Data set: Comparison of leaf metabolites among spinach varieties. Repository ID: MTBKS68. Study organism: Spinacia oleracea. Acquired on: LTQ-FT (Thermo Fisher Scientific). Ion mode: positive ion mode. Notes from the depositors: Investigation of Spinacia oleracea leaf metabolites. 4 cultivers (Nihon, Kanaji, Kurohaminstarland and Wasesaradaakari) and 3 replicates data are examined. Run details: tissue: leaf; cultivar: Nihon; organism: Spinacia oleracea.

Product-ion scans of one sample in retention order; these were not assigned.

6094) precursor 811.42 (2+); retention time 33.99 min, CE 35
mass: 736.76 680.38 737.57 788.47 1165.52 666.28 1164.58 722.64 723.24 1066.61 1222.58 793.85 1166.52 1065.56 793.24 666.97 728.41
int: 100 68 34 24 17 13 10 9 8 6 6 6 6 6 5 5 4

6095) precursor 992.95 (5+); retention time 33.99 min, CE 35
mass: 1105.01 764.57 1049.07 949.33 1048.34 1376.83 821.25 1107.76 1105.65 918.43 934.56 944.68 1274.06 1236.14 1207.41 831.17 1145.18 1107.09 755.64 1188.98 1245.53 1274.85 805.54 1187.73 1112.18 1352.89 1064.58 950.08
int: 100 92 88 80 77 75 70 68 58 57 49 46 45 39 39 38 31 31 28 28 28 24 22 21 20 20 20 19

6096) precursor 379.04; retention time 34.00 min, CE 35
mass: 310.94 309.99
int: 100 31

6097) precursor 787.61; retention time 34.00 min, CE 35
mass: 774.01 625.13 760.43 698.28 378.64 473.16 587.29 508.56 504.85 573.46 503.56 768.47 631.83 507.25 611.25 674.20 711.82 770.77 723.66 745.22 346.56 536.18 634.14 769.28 596.36 461.30 416.89 725.79
int: 100 82 76 33 33 29 26 23 20 20 20 20 19 16 15 15 13 13 12 12 10 9 9 8 7 7 5 5

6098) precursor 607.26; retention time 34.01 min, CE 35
mass: 395.24 363.19 396.28
int: 100 9 6

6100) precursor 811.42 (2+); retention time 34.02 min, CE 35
mass: 736.76 680.49 737.47 788.51 666.53 1165.57 793.73 679.78 722.80 1164.62 1066.47 1222.56 728.50 681.52 995.42 723.56 1166.50
int: 100 59 33 22 18 17 14 13 12 10 9 9 5 5 5 5 5

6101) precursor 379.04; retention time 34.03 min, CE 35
mass: 310.99 310.00
int: 100 30

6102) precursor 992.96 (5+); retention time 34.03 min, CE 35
mass: 1107.21 949.17 1105.32 1104.55 944.71 1273.88 1274.76 764.27 1048.92 934.77 1376.76 1144.93 1048.01 821.03 1236.72 1114.69 1064.86 950.08 1368.56 1187.54 830.10 1377.40 1208.07 1188.67 700.36 1376.01 821.83 1400.71
int: 100 87 85 82 72 63 62 60 60 56 56 51 47 46 41 37 35 33 29 27 27 26 26 25 24 24 23 21

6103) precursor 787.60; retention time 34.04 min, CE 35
mass: 553.67 625.28 755.41 769.79 566.07 627.61 633.22 474.08 651.70 503.40 731.64 334.24 739.57 422.38 710.21 741.22 504.45 676.91 554.29 576.38 682.07 507.12 505.49 350.08
int: 100 84 60 46 39 34 26 21 19 19 17 16 14 14 12 12 11 11 10 9 7 5 4 4

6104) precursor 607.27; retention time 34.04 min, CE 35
mass: 395.23 396.23 363.18
int: 100 8 8

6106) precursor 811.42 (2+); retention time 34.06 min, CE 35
mass: 736.78 680.48 737.55 788.32 1165.53 793.56 666.69 679.84 1164.69 728.04 1222.55 722.82 788.95 1066.57 995.41 723.48 794.48 1166.63 994.25
int: 100 53 31 18 16 13 13 12 12 10 10 9 9 8 5 5 5 5 4

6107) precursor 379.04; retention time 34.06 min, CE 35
mass: 310.94 310.01
int: 100 34

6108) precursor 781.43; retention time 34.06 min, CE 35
mass: 735.10 681.04 777.63 697.82 753.00 502.19 329.33 609.05 650.58 281.31 584.02 698.68 305.35 396.45 515.02 615.76 613.31 306.49 669.27 657.81 503.82
int: 100 80 71 67 64 57 57 46 35 33 33 32 27 27 23 21 18 16 16 14 9

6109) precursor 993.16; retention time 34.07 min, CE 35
mass: 700.69 945.05 821.22 935.19 764.51 893.16 912.10 949.02 737.00 699.34 949.68 816.42 918.67 765.38 907.14 934.38 892.26 978.23 927.72 878.61 877.54 896.30 926.56 813.05 850.99 849.52 792.54 755.60
int: 100 76 68 56 50 49 46 42 41 33 29 28 26 25 24 24 22 22 16 15 15 15 14 14 14 13 13 12

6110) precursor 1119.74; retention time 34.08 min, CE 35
mass: 988.21 1083.29 810.29
int: 100 56 42

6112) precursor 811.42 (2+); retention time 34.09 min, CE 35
mass: 736.90 680.23 788.24 681.07 1165.54 722.78 788.90 1164.64 1066.52 666.36 728.10 793.99 1222.56 737.90 793.30 665.73 723.47
int: 100 42 14 12 11 10 9 8 7 7 6 6 5 5 4 4 4

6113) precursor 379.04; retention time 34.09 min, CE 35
mass: 310.96 309.99
int: 100 30

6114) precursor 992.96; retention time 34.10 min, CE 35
mass: 944.50 948.99 764.30 934.89 877.72 837.10 764.94 755.46 820.91 698.63 736.98 928.25 917.82 700.64 756.46 874.14 617.43 946.49 429.80 825.86 935.77 945.24 918.44 979.88 822.00 892.60 953.48 797.94
int: 100 84 73 62 61 57 47 41 40 37 37 35 35 32 30 30 28 28 27 26 26 26 25 23 21 20 18 17

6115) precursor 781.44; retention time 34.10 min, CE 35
mass: 651.42 762.82 546.99 529.11 707.84 735.31 734.65 698.63 473.92 495.29 763.71 328.34 607.40 539.32 421.41 373.47
int: 100 68 52 50 48 38 38 31 30 28 26 24 24 22 19 19

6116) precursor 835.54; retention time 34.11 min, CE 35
mass: 803.03 752.83 817.33 795.07 794.06 696.49 697.29 817.95 803.86 753.74 744.09 768.53 695.51 536.36 826.12 808.39 624.21 761.61 785.72 583.34 744.85 682.20 730.08 602.44
int: 100 90 47 46 44 43 21 16 12 12 12 12 11 11 8 8 7 7 7 7 5 5 4 4

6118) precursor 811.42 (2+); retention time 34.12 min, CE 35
mass: 736.76 680.22 737.52 1165.45 788.46 666.16 722.69 680.95 1164.57 1222.54 1066.39 794.12 728.05 1166.57 995.46 1065.48 666.85 793.21 1221.65
int: 100 58 31 17 17 16 15 12 10 10 9 8 6 6 5 5 5 4 4

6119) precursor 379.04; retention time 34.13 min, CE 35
mass: 310.98 310.01
int: 100 32

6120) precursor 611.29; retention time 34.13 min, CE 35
mass: 450.26 399.20 449.25 398.25 579.25 397.24 448.24 195.12 438.23 196.13 367.25 366.26 437.21 370.25 369.24 368.25 578.13 593.22 365.35 236.24 237.23 594.37 436.33 415.27 382.31
int: 100 95 93 80 47 39 24 17 15 13 12 9 9 8 8 7 7 7 7 7 6 5 5 4 4

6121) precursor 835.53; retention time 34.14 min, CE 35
mass: 802.81 696.49 794.40 752.77 803.52 817.26 682.69 747.63 817.93 798.22 680.74 455.39 391.21 410.54 820.96 808.58 702.97 810.59 587.22 631.19 753.41 341.23 643.55 777.39 743.95 687.36 472.47 825.47
int: 100 77 71 70 34 32 24 22 17 14 11 11 10 10 10 10 8 8 7 7 6 6 5 5 5 5 5 5

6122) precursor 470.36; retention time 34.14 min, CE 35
mass: 429.21 452.10 446.94 308.06 337.92 358.30 409.57 250.22 439.09 299.10 461.74 417.35 379.81 350.04 446.33 407.42 453.20 179.11 375.03 241.21 187.23 414.41 322.13 443.37 321.34 456.32 402.20 291.14
int: 100 51 26 18 16 15 14 14 14 13 10 9 9 9 9 8 8 8 8 7 7 6 6 6 6 5 5 5

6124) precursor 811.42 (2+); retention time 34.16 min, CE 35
mass: 736.74 680.18 737.48 680.93 1165.50 788.28 722.82 666.37 788.90 793.66 1164.47 1066.36 1222.67 1166.57 308.22 1221.78 995.36
int: 100 53 29 20 19 18 16 14 14 11 9 9 8 8 5 4 4

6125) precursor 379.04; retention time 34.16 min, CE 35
mass: 310.98 310.05
int: 100 41

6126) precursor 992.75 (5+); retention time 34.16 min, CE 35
mass: 764.51 949.23 1107.67 1104.57 945.02 1235.79 1145.25 1377.04 1236.79 666.03 1182.57 1187.93 934.64 918.37 1048.62 821.30 756.20 1274.24 950.00 955.32 1207.99 1273.58 1065.47 700.42 737.58 911.88 878.79 893.06
int: 100 91 88 84 59 50 49 46 45 41 40 40 35 35 32 32 31 27 26 26 25 24 23 22 21 21 20 20

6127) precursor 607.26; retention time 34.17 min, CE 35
mass: 395.22 363.26 396.34
int: 100 8 6

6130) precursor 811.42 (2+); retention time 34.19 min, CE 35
mass: 736.80 680.32 737.47 788.52 1165.47 666.22 722.81 1222.49 1164.49 793.97 1066.43 723.50 793.19 727.69 1166.47 666.97
int: 100 73 32 23 22 16 11 11 7 7 7 5 5 5 5 4

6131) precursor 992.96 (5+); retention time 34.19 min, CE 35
mass: 1104.96 1107.45 1274.14 764.57 1048.74 949.23 935.02 1187.89 1236.04 1376.95 1189.07 1367.39 1047.85 1114.53 1065.55 1064.70 902.18 755.97 892.61 1105.73 918.34 912.22 701.00 1182.78 1207.38 951.52 700.29 821.58
int: 100 41 40 32 32 27 25 25 24 22 22 22 20 20 19 18 17 17 16 15 13 13 13 13 12 12 12 10

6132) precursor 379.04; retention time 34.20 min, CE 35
mass: 311.00 310.14
int: 100 42

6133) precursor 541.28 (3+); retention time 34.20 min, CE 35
mass: 736.55 491.35 509.68 679.95 525.58 497.85
int: 100 11 8 6 5 4

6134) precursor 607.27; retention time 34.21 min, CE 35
mass: 395.21 363.23 396.30
int: 100 9 7

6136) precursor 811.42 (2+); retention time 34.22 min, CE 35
mass: 737.05 680.20 788.56 736.36 680.94 666.28 1165.53 722.76 793.73 1066.57 1164.43 1166.54 1222.61 728.04
int: 100 42 21 18 18 16 15 15 11 8 8 7 7 5

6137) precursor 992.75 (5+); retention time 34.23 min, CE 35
mass: 1104.90 1048.60 1274.34 764.84 1144.81 949.74 765.53 1107.60 1189.22 700.63 1376.91 821.03 1105.55 934.63 1236.50 1065.20 1235.62 849.54 911.56 935.65 918.50 1187.68 779.34 1208.60 822.00 892.95 1366.50 1056.23
int: 100 78 50 44 43 35 27 26 25 25 24 24 23 21 20 20 19 17 16 16 15 15 13 13 13 12 12 11

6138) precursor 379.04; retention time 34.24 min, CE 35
mass: 310.98 310.00
int: 100 31

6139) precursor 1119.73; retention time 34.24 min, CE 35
mass: 748.51 1102.36 611.50 775.13 1075.49 554.00
int: 100 92 88 54 42 40

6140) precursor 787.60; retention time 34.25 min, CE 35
mass: 525.57 765.51 503.41 766.21 769.53 524.32 522.28 689.33 593.61 606.98 609.09 741.68 625.30 627.52 624.66 727.57 507.62 604.78 563.69 728.45 422.58 523.03 502.35 423.21 506.48 611.31 673.68 509.26
int: 100 83 75 65 57 56 51 50 44 41 33 33 31 29 28 27 26 26 25 22 21 17 16 16 15 13 12 12

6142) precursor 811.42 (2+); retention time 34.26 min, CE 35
mass: 736.99 680.22 722.89 666.21 788.45 1165.51 680.94 736.28 1164.61 1222.57 1066.60 1166.57 794.11 738.00
int: 100 39 16 16 15 12 11 11 8 8 7 6 5 4

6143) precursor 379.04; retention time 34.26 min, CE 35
mass: 310.95 310.07
int: 100 40

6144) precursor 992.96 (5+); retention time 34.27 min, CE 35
mass: 1104.79 1236.36 949.35 1274.00 1105.67 1107.80 911.93 1207.36 1048.04 1376.66 935.05 830.85 764.68 700.41 1107.14 1377.43 665.92 1048.92 701.20 1208.21 1189.73 945.42 1064.99 1274.73 1188.45 1145.61 793.29 821.22
int: 100 53 52 51 47 41 41 36 35 31 29 27 24 21 20 18 18 18 17 17 16 15 15 15 14 13 13 13

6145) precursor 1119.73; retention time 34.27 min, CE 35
mass: 959.52 683.41 1087.42 957.29 795.29 720.29
int: 100 91 64 49 45 34

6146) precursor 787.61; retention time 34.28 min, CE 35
mass: 561.30 728.43 731.52 495.30 523.45 624.53 471.89 439.24 747.62 563.32 505.47 700.67 287.45 627.55 422.16 626.30 607.08 625.38 741.39 697.00 522.39 755.10 730.31 604.64 595.03 635.31 574.72 459.27
int: 100 87 85 68 52 50 46 46 46 45 42 39 36 36 33 28 24 24 23 22 21 19 16 15 14 11 10 9

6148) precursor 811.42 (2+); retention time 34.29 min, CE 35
mass: 736.92 680.21 788.44 680.87 1165.53 722.84 666.25 1164.58 1066.42 728.02 1222.62 793.64 737.88 995.58 666.93 1166.60
int: 100 34 20 15 15 12 11 8 8 7 6 6 5 5 5 4

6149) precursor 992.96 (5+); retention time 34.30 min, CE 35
mass: 1048.19 1274.35 764.66 1105.45 1235.88 935.03 1366.97 944.85 949.12 1104.60 1144.60 1189.37 1107.23 1377.22 849.75 892.64 820.82 918.53 1074.29 1207.51 700.33 1376.58 1107.88 816.81 821.85 737.40 1246.37 1273.42
int: 100 99 78 63 53 49 47 45 42 41 40 38 38 36 35 35 35 32 32 28 27 27 26 24 24 22 20 19

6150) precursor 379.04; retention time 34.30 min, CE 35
mass: 310.99 310.05
int: 100 39

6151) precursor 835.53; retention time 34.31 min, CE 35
mass: 802.87 696.75 803.59 752.64 794.82 817.38 794.15 682.45 798.51 700.02 753.43 573.24 706.64 251.38 572.36 454.83 739.45 540.72 687.80 802.25 660.17 785.92 624.24 704.02 825.45 747.36 489.23 698.88
int: 100 86 68 66 42 36 35 27 27 22 16 13 10 10 9 9 8 8 8 7 7 7 7 6 6 6 6 6

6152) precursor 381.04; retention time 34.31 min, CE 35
mass: 312.95 311.98
int: 100 33

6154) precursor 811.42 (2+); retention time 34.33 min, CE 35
mass: 736.75 680.37 737.44 1165.46 722.99 788.30 666.17 1164.54 788.92 1222.56 1066.43 793.57 666.99 1221.57 1166.57 728.47 1065.40
int: 100 72 30 22 16 13 12 11 11 9 7 7 7 6 5 4 4

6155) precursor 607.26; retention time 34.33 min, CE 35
mass: 395.17 363.19 396.23
int: 100 9 8
